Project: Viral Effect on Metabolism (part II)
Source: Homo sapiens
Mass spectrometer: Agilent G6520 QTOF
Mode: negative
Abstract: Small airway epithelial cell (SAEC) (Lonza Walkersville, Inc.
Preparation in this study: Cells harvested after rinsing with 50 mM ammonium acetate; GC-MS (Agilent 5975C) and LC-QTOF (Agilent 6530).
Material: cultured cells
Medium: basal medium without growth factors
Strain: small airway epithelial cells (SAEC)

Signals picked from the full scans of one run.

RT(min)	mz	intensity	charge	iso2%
19.79	609.028	1.1e3	-	-
19.81	492.327	1.2e3	-	-
19.81	390.517	1.1e3	-	-
19.83	372.540	1.5e3	-	-
19.83	431.276	1.2e3	-	-
19.84	317.506	1.1e3	-	-
19.86	478.971	1.2e3	-	-
19.88	522.955	2.0e3	-	-
19.88	263.037	1.3e3	-	-
19.88	499.274	1.2e3	-	-
19.89	414.253	1.9e3	-	-
19.89	451.314	1.5e3	-	-
19.89	436.281	1.3e3	-	-
19.89	478.318	1.1e3	-	-
19.89	180.996	1.1e3	-	-
19.91	352.856	1.2e3	-	-
19.93	132.998	1.6e3	-	-
19.96	430.966	2.4e3	-	-
19.96	489.281	2.0e3	-	-
19.96	418.251	1.7e3	-	-
19.96	474.277	1.4e3	-	-
19.96	207.200	1.3e3	-	-
19.96	446.269	1.2e3	-	-
19.98	259.922	1.2e3	-	-
19.99	271.080	1.9e3	-	-
20.01	490.298	1.2e3	-	-
20.01	112.986	1.1e3	-	-
20.03	227.202	1.9e3	-	-
20.03	477.325	1.6e3	-	-
20.03	462.287	1.3e3	-	-
20.03	488.286	1.1e3	-	-
20.04	419.273	1.9e3	-	-
20.04	297.202	1.6e3	-	-
20.06	451.310	1.2e3	-	-
20.06	436.281	1.1e3	-	-
20.09	232.178	1.9e3	-	-
20.09	195.034	1.5e3	-	-
20.09	460.309	1.4e3	-	-
20.09	415.278	1.2e3	-	-
20.11	489.285	2.0e3	-	-
20.11	351.095	1.5e3	-	-
20.11	375.181	1.4e3	-	-
20.13	565.323	1.4e3	-	-
20.14	263.041	1.2e3	-	-
20.16	511.286	1.5e3	-	-
20.18	490.303	1.4e3	-	-
20.19	423.281	2.1e3	-	-
20.19	474.283	1.4e3	-	-
20.19	514.298	1.1e3	-	-
20.21	389.267	1.2e3	-	-
20.24	463.291	2.4e3	-	-
20.24	291.102	1.7e3	-	-
20.26	445.287	1.5e3	-	-
20.26	600.379	1.4e3	-	-
20.28	225.077	1.3e3	-	-
20.28	460.300	1.3e3	-	-
20.29	210.917	2.4e3	-	-
20.29	345.012	1.6e3	-	-
20.29	339.027	1.6e3	-	-
20.29	451.311	1.2e3	-	-
20.31	286.099	1.1e3	-	-
20.33	235.179	1.5e3	-	-
20.33	375.179	1.4e3	-	-
20.33	176.932	1.3e3	-	-
20.33	415.281	1.2e3	-	-
20.34	427.546	1.3e3	-	-
20.36	312.987	2.5e3	-	-
20.36	207.200	1.3e3	-	-
20.38	253.217	2.2e3	-	-
20.38	281.247	2.1e3	-	-
20.38	1034.992	2.0e3	-	-
20.38	337.233	1.7e3	-	-
20.38	241.217	1.6e3	-	-
20.38	1062.019	1.5e3	-	-
20.38	940.007	1.4e3	-	-
20.38	311.173	1.3e3	-	-
20.38	462.285	1.2e3	-	-
20.38	294.890	1.1e3	-	-
20.39	499.276	1.2e3	-	-
20.41	232.178	1.7e3	-	-
20.43	391.246	1.9e3	-	-
20.43	254.022	1.6e3	-	-
20.44	301.235	1.9e3	-	-
20.44	286.048	1.7e3	-	-
20.46	214.915	1.3e3	-	-
20.46	61.989	1.3e3	-	-
20.48	339.006	1.8e3	-	-
20.48	417.532	1.6e3	-	-
20.48	257.925	1.5e3	-	-
20.48	270.692	1.2e3	-	-
20.49	132.998	1.8e3	-	-
20.49	274.054	1.2e3	-	-
20.49	198.955	1.2e3	-	-
20.51	814.091	2.2e3	-	-
20.51	278.154	1.2e3	-	-
20.51	470.010	1.2e3	-	-
20.56	417.268	1.4e3	-	-
20.56	293.891	1.3e3	-	-
20.58	549.948	2.1e3	-	-
20.58	255.022	1.4e3	-	-
20.58	375.176	1.2e3	-	-
20.59	134.047	2.0e3	-	-
20.59	448.002	1.9e3	-	-
20.59	587.969	1.8e3	1	-
20.59	352.856	1.1e3	-	-
20.61	263.474	1.8e3	-	-
20.61	529.961	1.8e3	-	-
20.61	274.881	1.3e3	-	-
20.61	446.274	1.3e3	-	-
20.63	565.937	2.4e3	-	-
20.63	547.944	1.9e3	1	-
20.63	932.285	1.4e3	1	-
20.63	516.972	1.3e3	-	-
20.63	191.022	1.2e3	-	-
20.63	307.015	1.1e3	-	-
20.64	516.020	1.8e3	-	-
20.66	346.056	2.1e3	-	-
20.66	436.286	1.2e3	-	-
20.69	347.210	1.6e3	-	-
20.69	356.991	1.4e3	-	-
20.69	406.249	1.4e3	-	-
20.69	168.964	1.2e3	-	-
20.73	195.037	1.5e3	-	-
20.74	304.173	1.4e3	-	-
20.76	339.013	1.7e3	-	-
20.76	195.033	1.4e3	-	-
20.78	609.351	1.9e3	-	-
20.78	263.039	1.7e3	-	-
20.79	297.200	1.7e3	-	-
20.81	270.881	1.2e3	-	-
20.83	356.995	1.6e3	1	-
20.83	255.019	1.3e3	-	-
20.83	235.180	1.2e3	-	-
20.84	654.024	1.4e3	-	-
20.86	291.215	1.6e3	-	-
20.89	524.927	2.0e3	-	-
20.89	351.093	1.4e3	-	-
20.89	327.011	1.3e3	-	-
20.89	253.216	1.1e3	-	-
20.91	347.212	1.5e3	-	-
20.91	262.074	1.3e3	-	-
20.93	624.012	1.2e3	-	-
20.93	420.259	1.2e3	-	-
20.94	436.280	1.1e3	-	-
20.96	261.127	1.3e3	-	-
20.98	293.890	1.4e3	-	-
20.99	391.249	1.8e3	-	-
20.99	294.890	1.1e3	-	-
21.01	287.222	1.5e3	-	-
21.01	278.154	1.4e3	-	-
21.03	138.939	2.1e3	-	-
21.03	592.331	1.1e3	-	-
21.04	418.251	1.7e3	-	-
21.04	291.099	1.2e3	-	-
21.04	307.013	1.1e3	-	-
21.06	489.282	1.9e3	-	-
21.08	594.003	1.4e3	-	-
21.08	225.079	1.3e3	-	-
21.09	356.992	1.4e3	-	-
21.09	460.307	1.3e3	-	-
21.09	365.110	1.2e3	-	-
21.11	214.917	1.4e3	-	-
21.13	624.405	1.6e3	-	-
21.13	417.271	1.4e3	-	-
21.14	339.022	1.5e3	-	-
21.16	291.103	1.5e3	-	-
21.16	375.183	1.4e3	-	-
21.16	115.077	1.2e3	-	-
21.18	459.945	2.5e3	-	-
21.18	254.022	1.7e3	-	-
21.18	297.203	1.5e3	-	-
21.19	592.327	1.2e3	-	-
21.21	205.054	1.9e3	-	-
21.23	198.957	1.1e3	-	-
21.24	318.512	2.1e3	2	-
21.24	287.221	1.5e3	-	-
21.26	391.250	2.1e3	-	-
21.26	297.029	1.2e3	-	-
21.26	180.998	1.1e3	-	-
21.28	608.381	1.6e3	-	-
21.31	474.281	1.2e3	-	-
21.31	415.282	1.2e3	-	-
21.31	389.269	1.1e3	-	-
21.33	271.081	1.9e3	-	-
21.33	564.344	1.2e3	-	-
21.34	263.038	1.9e3	-	-
21.36	132.998	1.8e3	-	-
21.36	409.279	1.6e3	-	-
21.38	463.284	1.9e3	-	-
21.38	241.217	1.3e3	-	-
21.39	225.076	1.4e3	-	-
21.43	168.964	1.3e3	-	-
21.43	259.921	1.3e3	-	-
21.44	286.099	1.4e3	-	-
21.46	581.935	1.8e3	-	-
21.46	463.993	1.8e3	-	-
21.46	176.932	1.7e3	-	-
21.46	347.212	1.5e3	-	-
21.46	158.927	1.1e3	-	-
21.48	291.101	1.2e3	-	-
21.48	565.941	1.2e3	-	-
21.51	318.513	1.8e3	-	-
21.56	327.014	1.3e3	-	-
21.56	130.995	1.2e3	-	-
21.58	417.267	1.2e3	-	-
21.58	375.181	1.2e3	-	-
21.59	318.149	1.2e3	-	-
21.63	286.099	1.3e3	-	-
21.63	274.053	1.3e3	-	-
21.66	259.921	1.5e3	-	-
21.66	211.064	1.2e3	-	-
21.66	460.308	1.1e3	-	-
21.66	235.182	1.1e3	-	-
21.69	297.200	1.4e3	-	-
21.71	365.231	1.9e3	-	-
21.71	490.300	1.2e3	-	-
21.73	254.022	1.7e3	-	-
21.79	261.127	1.3e3	-	-
21.79	286.102	1.3e3	-	-
21.83	178.984	1.3e3	-	-
21.83	365.110	1.1e3	-	-
21.84	365.236	1.7e3	-	-
21.86	404.985	1.1e3	-	-
21.86	327.018	1.1e3	-	-
21.89	351.094	1.3e3	-	-
21.89	225.078	1.2e3	-	-
21.91	307.014	1.3e3	-	-
21.93	286.099	1.2e3	-	-
21.93	180.998	1.1e3	-	-
21.94	404.237	1.3e3	-	-
21.94	255.019	1.2e3	-	-
21.96	297.203	1.6e3	-	-
21.98	489.282	1.5e3	-	-
21.98	196.904	1.4e3	-	-
21.98	608.379	1.4e3	-	-
21.98	116.999	1.1e3	-	-
21.99	180.995	1.5e3	-	-
22.01	255.022	1.3e3	-	-
22.01	260.920	1.2e3	-	-
22.01	571.240	1.1e3	-	-
22.03	262.075	1.2e3	-	-
22.08	263.038	1.6e3	-	-
22.08	337.234	1.1e3	-	-
22.08	198.955	1.1e3	-	-
22.09	263.041	1.8e3	-	-
22.11	254.906	1.1e3	-	-
22.13	609.354	1.9e3	-	-
22.13	210.970	1.2e3	-	-
22.16	253.216	1.2e3	-	-
22.19	419.268	1.2e3	-	-
22.19	477.321	1.2e3	-	-
22.23	225.076	1.4e3	-	-
22.23	474.275	1.3e3	-	-
22.24	460.305	1.2e3	-	-
22.24	312.900	1.1e3	-	-
22.26	195.035	1.7e3	-	-
22.26	264.951	1.2e3	-	-
22.26	256.962	1.1e3	-	-
22.28	489.286	1.4e3	-	-
22.28	286.099	1.2e3	-	-
22.29	263.040	1.9e3	-	-
22.31	327.014	1.4e3	-	-
22.31	116.999	1.2e3	-	-
22.34	191.021	1.5e3	-	-
22.34	489.279	1.4e3	-	-
22.38	176.936	1.8e3	-	-
22.38	565.325	1.2e3	-	-
22.39	365.110	1.3e3	-	-
22.41	334.145	1.4e3	-	-
22.41	624.405	1.3e3	-	-
22.44	198.959	1.2e3	-	-
22.46	132.999	1.9e3	-	-
22.46	391.246	1.5e3	-	-
22.46	304.172	1.4e3	-	-
22.48	254.958	1.1e3	-	-
22.51	389.017	1.2e3	-	-
22.53	489.294	1.5e3	-	-
22.54	195.035	1.6e3	-	-
22.59	624.403	1.2e3	-	-
22.61	487.281	1.2e3	-	-
22.63	417.269	1.4e3	-	-
22.68	391.250	1.5e3	-	-
22.68	327.017	1.2e3	-	-
22.73	287.046	1.5e3	-	-
22.73	198.955	1.3e3	-	-
22.73	116.999	1.2e3	-	-
22.76	463.293	1.5e3	-	-
22.76	210.969	1.3e3	-	-
22.78	450.313	2.0e3	-	-
22.79	253.217	1.2e3	-	-
22.81	288.913	1.5e3	-	-
22.83	132.997	1.9e3	-	-
22.83	375.178	1.3e3	-	-
22.84	473.282	1.7e3	-	-
22.84	571.238	1.1e3	-	-
22.88	198.956	1.2e3	-	-
22.88	380.905	1.2e3	-	-
22.94	211.064	1.4e3	-	-
22.94	248.048	1.2e3	-	-
22.94	94.981	1.1e3	-	-
22.96	339.024	1.5e3	-	-
22.96	263.104	1.2e3	-	-
22.98	254.907	1.4e3	-	-
22.98	365.237	1.3e3	-	-
22.99	259.921	1.8e3	-	-
22.99	262.076	1.2e3	-	-
22.99	364.890	1.1e3	-	-
23.01	288.910	1.7e3	-	-
23.01	361.191	1.1e3	-	-
23.01	313.987	1.1e3	-	-
23.08	609.350	1.7e3	-	-
23.08	270.935	1.3e3	-	-
23.09	463.292	1.6e3	-	-
23.09	167.023	1.2e3	-	-
23.11	327.014	1.3e3	-	-
23.11	489.281	1.2e3	-	-
23.16	270.883	1.6e3	-	-
23.16	225.076	1.5e3	-	-
23.18	176.933	2.2e3	-	-
23.18	270.933	1.2e3	-	-
23.21	180.998	1.1e3	-	-
23.23	205.054	1.7e3	-	-
23.23	518.848	1.2e3	-	-
23.26	365.235	1.4e3	-	-
23.26	371.867	1.2e3	-	-
23.29	254.905	1.2e3	-	-
23.31	270.881	1.9e3	-	-
23.31	297.033	1.2e3	-	-
23.32	364.887	1.2e3	-	-
23.34	286.099	1.6e3	-	-
23.34	351.097	1.4e3	-	-
23.34	446.277	1.1e3	-	-
23.37	460.305	1.1e3	-	-
23.39	358.880	1.5e3	-	-
23.39	261.128	1.2e3	-	-
23.41	255.019	1.3e3	-	-
23.41	477.326	1.1e3	-	-
23.42	260.920	1.7e3	-	-
23.44	476.329	2.2e3	-	-
23.44	440.872	1.9e3	-	-
23.44	583.343	1.3e3	-	-
23.44	272.033	1.2e3	-	-
23.46	318.888	1.6e3	-	-
23.46	270.937	1.3e3	-	-
23.47	121.130	1.4e3	-	-
23.49	450.313	1.9e3	-	-
23.49	198.954	1.4e3	-	-
23.49	287.045	1.2e3	-	-
23.51	196.907	1.9e3	-	-
23.51	365.109	1.1e3	-	-
23.57	255.021	1.4e3	-	-
23.57	225.079	1.2e3	-	-
23.59	168.964	1.8e3	-	-
23.59	489.290	1.1e3	-	-
23.59	180.995	1.1e3	-	-
23.64	414.872	2.1e3	-	-
23.64	327.014	1.3e3	-	-
23.64	307.010	1.2e3	-	-
23.66	365.233	1.4e3	-	-
23.66	270.933	1.3e3	-	-
23.67	288.913	1.7e3	-	-
23.67	225.076	1.2e3	-	-
23.69	339.030	1.6e3	-	-
23.69	439.876	1.2e3	-	-
23.69	287.050	1.2e3	-	-
23.69	293.010	1.1e3	-	-
23.72	98.953	1.2e3	-	-
23.82	291.101	1.6e3	-	-
23.82	417.272	1.3e3	-	-
23.82	476.839	1.3e3	-	-
23.84	121.130	1.4e3	-	-
23.84	202.057	1.2e3	-	-
23.86	255.024	1.3e3	-	-
23.87	404.985	1.2e3	-	-
23.89	287.044	1.4e3	-	-
23.89	354.855	1.3e3	-	-
23.91	609.357	1.6e3	-	-
23.91	220.066	1.2e3	-	-
23.92	270.934	1.4e3	-	-
23.94	339.027	1.6e3	-	-
23.94	191.021	1.4e3	-	-
23.94	116.998	1.3e3	-	-
23.99	307.014	1.6e3	-	-
23.99	313.988	1.2e3	-	-
23.99	210.966	1.2e3	-	-
24.02	371.869	1.2e3	-	-
24.02	353.857	1.1e3	-	-
24.04	297.030	1.4e3	-	-
24.06	225.075	1.1e3	-	-
24.07	263.038	1.8e3	-	-
24.07	389.017	1.4e3	-	-
24.09	176.932	2.2e3	-	-
24.09	259.921	1.9e3	-	-
24.09	195.035	1.9e3	-	-
24.09	307.017	1.2e3	-	-
24.09	383.120	1.1e3	-	-
24.12	434.971	1.9e3	-	-
24.14	339.033	1.8e3	-	-
24.14	456.831	1.4e3	-	-
24.16	448.986	1.4e3	-	-
